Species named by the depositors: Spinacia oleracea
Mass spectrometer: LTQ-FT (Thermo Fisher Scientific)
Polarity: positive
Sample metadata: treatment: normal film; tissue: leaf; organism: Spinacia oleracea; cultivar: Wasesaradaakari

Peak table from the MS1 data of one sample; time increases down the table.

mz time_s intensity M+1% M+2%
732.135 822 1.0e4 - -
394.883 822 9.5e3 - -
460.695 822 9.4e3 - -
502.576 822 9.4e3 - -
425.259 822 9.2e3 - -
240.146 823 1.2e4 - -
877.759 823 9.6e3 - -
877.558 823 8.8e3 - -
385.171 825 1.7e4 - -
614.270 825 1.4e4 - -
789.774 825 1.3e4 - -
877.357 825 1.0e4 - -
626.829 827 2.9e4 18 -
731.132 827 2.8e4 - -
691.052 827 1.5e4 - -
548.601 827 1.0e4 - -
549.227 827 1.0e4 - -
447.792 827 9.2e3 - -
548.978 828 2.0e4 - -
627.546 828 1.1e4 - -
447.993 828 9.7e3 - -
1382.055 830 9.6e3 - -
430.192 832 1.7e4 - -
614.287 836 1.6e4 - -
691.072 836 1.5e4 - -
552.861 836 1.3e4 - -
502.602 836 9.8e3 - -
1105.695 836 8.5e3 - -
350.117 838 2.5e4 - -
285.083 838 2.4e4 - -
478.138 838 1.4e4 - -
614.275 840 1.3e4 - -
552.850 840 1.1e4 - -
394.903 840 1.0e4 - -
469.354 841 1.3e4 - -
168.102 843 2.3e4 - -
1268.792 843 1.5e4 110 40
502.580 843 1.2e4 - -
168.102 845 1.7e4 - -
552.826 845 1.2e4 - -
209.129 845 1.1e4 - -
425.255 845 9.7e3 - -
394.879 845 9.4e3 - -
789.756 847 1.4e4 - -
648.175 850 1.7e4 - -
614.252 850 1.6e4 - -
691.032 850 1.5e4 - -
271.075 852 2.1e4 - -
691.013 852 1.2e4 - -
789.722 852 1.0e4 - -
552.815 852 9.2e3 - -
551.353 856 1.1e4 - -
614.291 858 1.1e4 - -
270.155 858 8.8e3 - -
552.834 860 1.2e4 - -
394.886 860 1.1e4 - -
691.046 861 1.5e4 - -
247.129 863 1.3e4 - -
478.138 865 9.7e3 - -
541.282 865 9.5e3 - -
249.206 865 9.1e3 - -
324.207 865 8.5e3 - -
789.762 867 1.1e4 - -
236.184 869 1.4e4 - -
691.034 869 1.2e4 - -
374.109 872 2.5e4 - -
308.001 872 1.1e4 - -
691.059 874 1.4e4 - -
691.072 874 1.3e4 - -
789.786 874 1.3e4 - -
552.861 874 1.1e4 - -
416.156 874 1.1e4 - -
552.851 874 1.0e4 - -
812.420 874 9.0e3 - -
266.233 880 8.5e3 - -
236.184 882 1.5e4 - -
614.289 882 1.3e4 - -
789.757 883 1.4e4 - -
394.201 883 1.4e4 - -
394.885 883 1.2e4 - -
552.831 885 1.5e4 - -
198.112 885 1.1e4 - -
402.197 887 2.9e4 - -
385.171 887 2.0e4 - -
460.695 887 1.0e4 - -
198.112 889 2.5e4 - -
691.027 889 1.4e4 - -
614.250 889 1.3e4 - -
789.741 889 1.1e4 - -
552.820 889 1.1e4 - -
1298.803 889 1.1e4 59 -
912.515 889 9.9e3 - -
912.802 890 1.3e4 - -
422.160 890 1.3e4 - -
709.848 892 1.6e4 - -
709.735 892 1.5e4 75 -
798.578 892 1.4e4 - -
614.239 892 1.1e4 - -
798.327 892 1.0e4 58 -
912.373 892 9.8e3 - -
798.453 894 1.4e4 - -
912.230 894 1.2e4 - -
912.660 894 1.1e4 - -
589.237 896 1.8e4 - -
552.840 896 1.5e4 - -
418.171 896 1.5e4 - -
921.392 896 9.4e3 - -
460.702 896 9.4e3 - -
1382.047 896 9.3e3 - -
266.233 899 9.4e3 - -
394.895 899 9.3e3 - -
664.203 901 1.4e4 - -
789.773 901 1.2e4 - -
488.686 903 9.9e3 - -
502.607 903 9.7e3 - -
1105.704 903 8.7e3 - -
166.086 905 2.0e4 - -
677.293 905 1.2e4 - -
433.128 905 1.1e4 - -
207.112 907 2.5e4 25 -
394.886 907 1.1e4 - -
308.001 907 1.0e4 - -
359.155 908 2.9e4 - -
422.160 908 2.6e4 - -
691.028 908 2.5e4 - -
552.826 908 2.2e4 - -
789.743 908 2.1e4 - -
502.569 908 1.6e4 - -
425.253 908 1.5e4 - -
394.881 908 1.4e4 - -
921.360 908 1.4e4 - -
368.556 908 8.5e3 - -
811.920 910 2.7e4 - -
614.249 910 2.5e4 - -
552.816 910 1.7e4 - -
1266.776 910 1.5e4 64 -
502.561 910 1.4e4 - -
394.870 910 1.3e4 - -
460.689 910 1.3e4 - -
425.246 910 1.1e4 - -
394.876 911 1.5e4 - -
309.108 911 9.8e3 - -
368.552 911 9.7e3 - -
323.637 911 8.5e3 - -
460.194 913 2.9e4 - -
691.049 915 1.4e4 - -
614.268 915 1.3e4 - -
664.203 915 1.3e4 - -
552.842 915 1.1e4 - -
394.890 915 1.0e4 - -
541.281 915 9.6e3 - -
502.585 915 8.8e3 - -
433.128 918 1.3e4 30 -
651.253 920 3.2e4 - -
651.652 920 3.0e4 - -
540.948 920 2.4e4 - -
651.052 920 2.3e4 45 -
614.256 920 1.6e4 - -
691.035 920 1.6e4 - -
552.831 920 1.3e4 - -
502.575 920 1.0e4 - -
651.853 922 1.8e4 - -
614.283 929 1.7e4 - -
425.278 929 9.9e3 - -
541.282 929 9.8e3 - -
394.904 931 1.0e4 - -
456.163 938 2.5e4 - -
350.117 938 2.1e4 - -
637.245 938 2.1e4 - -
637.045 938 1.9e4 - -
637.446 938 1.4e4 - -
636.845 938 1.3e4 - -
691.065 940 1.8e4 - -
303.794 940 1.2e4 35 -
394.900 940 1.2e4 - -
425.274 940 1.0e4 - -
502.595 940 1.0e4 - -
460.713 940 9.7e3 - -
249.206 940 9.1e3 - -
425.270 942 9.5e3 - -
691.056 944 1.8e4 - -
552.848 944 1.4e4 - -
789.775 944 1.3e4 - -
394.897 944 1.1e4 - -
921.399 944 1.1e4 - -
1382.071 944 9.6e3 - -
1105.676 944 9.2e3 - -
540.947 946 2.1e4 - -
614.273 946 1.6e4 - -
394.894 946 1.2e4 - -
502.590 946 1.1e4 - -
516.231 946 9.9e3 - -
303.794 948 1.3e4 - -
1105.661 948 1.1e4 - -
308.001 948 9.8e3 - -
394.889 948 9.6e3 - -
552.840 948 9.1e3 - -
313.138 949 2.2e4 - -
309.998 949 1.1e4 - -
266.233 949 9.3e3 - -
460.709 949 9.1e3 - -
249.206 949 8.5e3 - -
729.210 951 2.6e4 36 -
746.237 951 1.6e4 26 -
711.199 951 1.5e4 41 -
612.230 953 1.1e4 - -
691.042 953 9.4e3 - -
512.609 953 9.4e3 - -
789.756 953 8.6e3 - -
408.690 959 1.8e4 - -
614.302 960 1.2e4 - -
309.998 960 1.1e4 - -
552.874 960 8.7e3 - -
350.117 962 2.3e4 19 -
691.080 962 1.5e4 - -
1105.697 962 9.0e3 - -
614.291 964 1.4e4 - -
1140.659 964 1.2e4 - -
789.794 964 1.2e4 - -
502.604 964 8.5e3 - -
552.865 966 1.2e4 - -
611.288 968 2.2e4 - -
612.230 970 1.2e4 - -
460.702 971 9.8e3 - -
522.074 973 1.4e4 - -
522.275 973 1.4e4 - -
614.245 973 9.7e3 - -
614.255 973 9.3e3 - -
460.091 975 1.4e4 - -
502.583 975 1.1e4 - -
1382.056 975 1.1e4 - -
499.266 979 2.4e4 - -
499.065 979 1.9e4 - -
499.467 979 1.8e4 - -
236.184 979 1.8e4 - -
623.831 979 1.5e4 - -
394.888 979 1.1e4 - -
623.580 979 9.7e3 - -
281.160 980 2.5e4 - -
789.768 980 1.5e4 - -
552.842 980 1.3e4 - -
425.264 980 1.0e4 - -
541.485 982 1.7e4 - -
541.686 982 1.3e4 - -
389.098 982 1.2e4 - -
541.282 984 9.8e3 - -
873.221 986 2.3e4 46 -
236.184 986 1.8e4 - -
552.878 986 1.2e4 - -
518.677 988 2.0e4 - -
518.877 988 1.3e4 - -
518.475 988 9.6e3 - -
551.854 988 8.9e3 38 -
519.078 990 8.5e3 - -
536.198 993 1.7e4 - -
691.086 997 1.3e4 - -
229.155 999 9.5e3 - -
614.306 1003 1.3e4 - -
262.618 1004 1.4e4 - -
691.061 1006 1.7e4 - -
614.280 1006 1.6e4 - -
312.152 1006 1.3e4 - -
502.595 1006 1.1e4 - -
1382.087 1006 9.4e3 - -
460.713 1006 9.4e3 - -
425.274 1006 9.1e3 - -
553.301 1008 1.3e4 - -
342.176 1008 1.2e4 - -
325.150 1008 1.0e4 - -
951.261 1009 1.9e4 - -
552.880 1011 1.5e4 - -
504.722 1011 1.4e4 - -
394.919 1011 1.2e4 - -
308.001 1011 1.1e4 - -
309.998 1011 1.0e4 - -
612.210 1011 8.8e3 - -
394.904 1013 9.2e3 - -
614.312 1014 2.0e4 - -
552.887 1014 1.7e4 - -
518.738 1014 1.5e4 60 -
1105.739 1014 1.3e4 - -
460.740 1014 1.0e4 - -
425.299 1014 9.4e3 - -
350.117 1016 2.5e4 19 -
614.298 1016 2.0e4 - -
552.871 1016 1.4e4 - -
1382.116 1016 1.1e4 - -
394.910 1016 1.1e4 - -
691.082 1018 2.0e4 - -
789.825 1018 1.6e4 - -
921.456 1018 1.3e4 - -
381.036 1018 9.0e3 - -
298.097 1019 3.1e4 - -
786.166 1019 2.2e4 - -
346.829 1019 1.6e4 - -
1105.703 1019 1.2e4 - -
921.428 1019 1.1e4 - -
394.906 1019 1.1e4 - -
393.586 1019 1.1e4 37 -
509.174 1019 1.1e4 - -
309.998 1019 9.9e3 - -
249.206 1019 8.5e3 - -
255.091 1021 3.2e4 - -
394.924 1021 8.6e3 - -
517.229 1023 2.2e4 - -
386.202 1023 1.3e4 - -
413.142 1023 1.2e4 - -
420.144 1026 9.1e3 - -
614.267 1028 1.7e4 - -
789.764 1028 1.5e4 - -
805.338 1030 1.6e4 - -
611.827 1030 1.1e4 - -
493.156 1030 1.0e4 - -
691.063 1032 1.4e4 - -
266.233 1034 9.2e3 - -
255.091 1036 2.8e4 23 -
385.186 1036 1.6e4 - -
509.174 1037 1.1e4 - -
698.337 1039 1.1e4 - -
502.604 1039 8.8e3 - -
460.722 1039 8.8e3 - -
356.156 1041 1.6e4 - -
352.139 1045 1.1e4 - -
789.809 1045 1.0e4 - -
691.099 1047 1.6e4 - -
609.266 1047 1.5e4 42 -
614.312 1047 1.4e4 - -
552.887 1047 1.1e4 - -
1382.155 1047 9.0e3 - -
547.288 1049 3.1e4 99 -
377.042 1049 2.7e4 - -
352.139 1049 2.0e4 - -
547.786 1049 1.5e4 - -
691.111 1049 1.4e4 - -
810.889 1049 1.1e4 - -
350.117 1050 2.9e4 20 -
312.138 1050 1.8e4 - -
657.346 1050 1.5e4 - -
921.436 1050 1.3e4 - -
411.671 1050 1.3e4 - -
780.287 1050 1.0e4 - -
691.068 1052 2.1e4 - -
614.280 1052 1.9e4 - -
921.412 1052 1.2e4 - -
394.900 1052 1.1e4 - -
205.096 1052 1.0e4 - -
502.596 1052 1.0e4 - -
460.714 1052 9.9e3 - -
656.544 1053 2.5e4 - -
657.145 1053 2.4e4 - -
614.290 1053 1.5e4 - -
552.862 1053 1.4e4 - -
541.282 1053 1.3e4 - -
551.353 1053 1.1e4 - -
381.036 1053 1.0e4 - -
812.419 1053 1.0e4 - -
710.194 1055 1.9e4 - -
425.285 1055 1.5e4 - -
394.908 1055 1.5e4 - -
460.725 1055 1.3e4 - -
368.581 1055 9.8e3 - -
708.650 1056 2.4e4 - -
605.283 1056 2.4e4 24 -
691.083 1056 2.2e4 - -
614.300 1056 2.1e4 - -
236.184 1056 2.1e4 - -
1062.973 1056 2.0e4 - -
552.871 1056 1.9e4 - -
789.801 1056 1.8e4 - -
246.124 1056 1.6e4 - -
309.998 1056 1.3e4 - -
206.100 1056 1.1e4 - -
1305.790 1056 9.3e3 - -
593.199 1060 1.6e4 - -
789.812 1060 1.5e4 - -
394.914 1060 1.2e4 - -
552.878 1060 1.2e4 - -
425.291 1060 1.1e4 - -
502.615 1060 9.5e3 - -
791.643 1061 3.2e4 97 -
425.302 1061 1.0e4 - -
539.602 1061 1.0e4 - -
359.734 1061 1.0e4 - -
791.394 1063 3.0e4 116 -
389.108 1063 2.0e4 - -
406.135 1063 1.6e4 - -
711.337 1063 1.2e4 - -
236.184 1065 1.7e4 - -
503.215 1067 2.6e4 - -
550.178 1067 2.0e4 - -
339.092 1067 1.2e4 - -
691.075 1070 1.7e4 - -
455.176 1070 1.1e4 - -
656.352 1070 1.1e4 - -
308.001 1070 9.1e3 - -
552.841 1072 1.4e4 - -
614.277 1074 1.5e4 - -
691.063 1076 1.6e4 - -
774.243 1078 3.1e4 36 -
473.202 1078 1.9e4 - -
